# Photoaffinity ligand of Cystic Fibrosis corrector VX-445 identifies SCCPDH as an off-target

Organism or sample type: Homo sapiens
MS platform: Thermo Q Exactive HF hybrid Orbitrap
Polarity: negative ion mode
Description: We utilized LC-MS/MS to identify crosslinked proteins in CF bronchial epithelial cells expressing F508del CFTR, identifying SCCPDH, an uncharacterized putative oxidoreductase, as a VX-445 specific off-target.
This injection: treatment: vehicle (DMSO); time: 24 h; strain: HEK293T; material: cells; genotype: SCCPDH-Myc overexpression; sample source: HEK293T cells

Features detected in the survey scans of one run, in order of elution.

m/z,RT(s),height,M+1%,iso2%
409.236,88,3.7e4,-,-
309.102,88,3.5e4,-,-
477.038,88,3.4e4,-,-
530.289,88,2.9e4,-,-
545.026,88,2.5e4,-,-
447.011,88,2.4e4,-,-
568.326,88,2.4e4,-,-
526.315,88,2.3e4,-,-
461.007,88,2.3e4,-,-
93.035,89,7.4e4,-,-
417.001,89,7.1e4,-,-
226.978,89,6.9e4,-,-
431.016,89,6.9e4,-,-
171.066,89,6.5e4,-,-
538.316,89,6.5e4,27,-
481.013,89,4.6e4,-,-
526.352,89,3.5e4,-,-
412.989,89,3.5e4,-,-
444.996,89,3.3e4,-,-
394.999,89,3.2e4,-,-
509.008,89,3.2e4,-,-
747.568,89,3.1e4,-,-
252.994,89,2.9e4,-,-
466.997,89,2.9e4,-,-
415.005,89,2.7e4,-,-
480.310,89,2.6e4,-,-
397.014,89,2.5e4,-,-
452.279,89,2.4e4,-,-
132.867,89,2.0e5,-,-
159.066,89,1.8e5,9,-
207.012,89,1.3e5,14,-
224.803,89,9.6e4,-,-
367.004,89,7.5e4,-,-
199.170,89,6.8e4,-,-
126.904,89,6.6e4,-,-
115.076,89,6.1e4,-,-
478.294,89,5.9e4,-,-
384.994,89,5.8e4,-,-
449.007,89,5.8e4,-,-
413.026,89,5.3e4,-,-
427.005,89,3.9e4,-,-
226.801,89,3.8e4,-,-
477.002,89,3.7e4,-,-
185.027,89,3.7e4,-,-
382.999,89,3.4e4,-,-
395.257,89,3.2e4,-,-
491.017,89,3.1e4,-,-
441.021,89,2.9e4,-,-
523.023,89,2.6e4,-,-
365.008,89,2.6e4,-,-
443.016,89,2.5e4,-,-
137.024,89,1.8e5,8,-
399.010,89,9.5e4,-,-
134.865,89,8.4e4,-,-
524.300,89,7.9e4,29,-
349.013,89,5.9e4,-,-
171.012,89,5.9e4,-,-
136.862,89,5.5e4,-,-
409.015,89,3.1e4,-,-
362.993,89,2.7e4,-,-
273.098,89,2.4e4,-,-
134.864,89,1.1e5,-,-
445.032,89,4.2e4,-,-
199.007,89,3.5e4,-,-
123.901,89,3.3e4,-,-
377.008,89,3.2e4,-,-
302.991,89,3.0e4,-,-
522.284,89,2.8e4,-,-
411.010,89,2.6e4,-,-
395.035,89,2.4e4,-,-
307.112,90,7.2e4,17,-
381.019,90,6.4e4,-,-
597.306,90,4.7e4,37,-
479.017,90,2.8e4,-,-
333.002,90,2.6e4,-,-
379.004,90,2.5e4,-,-
599.321,90,1.3e5,32,-
115.039,90,5.1e4,-,-
363.029,90,2.7e4,-,-
127.000,90,2.6e4,-,-
213.077,90,2.5e4,-,-
334.998,90,4.9e4,-,-
173.926,90,2.6e4,-,-
201.076,91,5.7e4,-,-
121.029,91,4.1e4,-,-
165.019,92,1.0e5,-,-
162.838,93,7.4e4,-,-
164.835,93,2.7e4,-,-
160.841,94,7.8e4,-,-
99.926,95,2.3e4,-,-
145.050,95,1.8e5,6,-
143.071,95,8.2e4,-,-
145.086,96,2.7e4,-,-
157.050,96,4.6e4,-,-
100.933,96,9.0e4,-,-
106.041,96,5.9e4,-,-
115.920,97,3.5e4,-,-
106.041,98,2.0e5,-,-
117.055,99,1.8e5,6,-
241.989,100,3.2e4,-,-
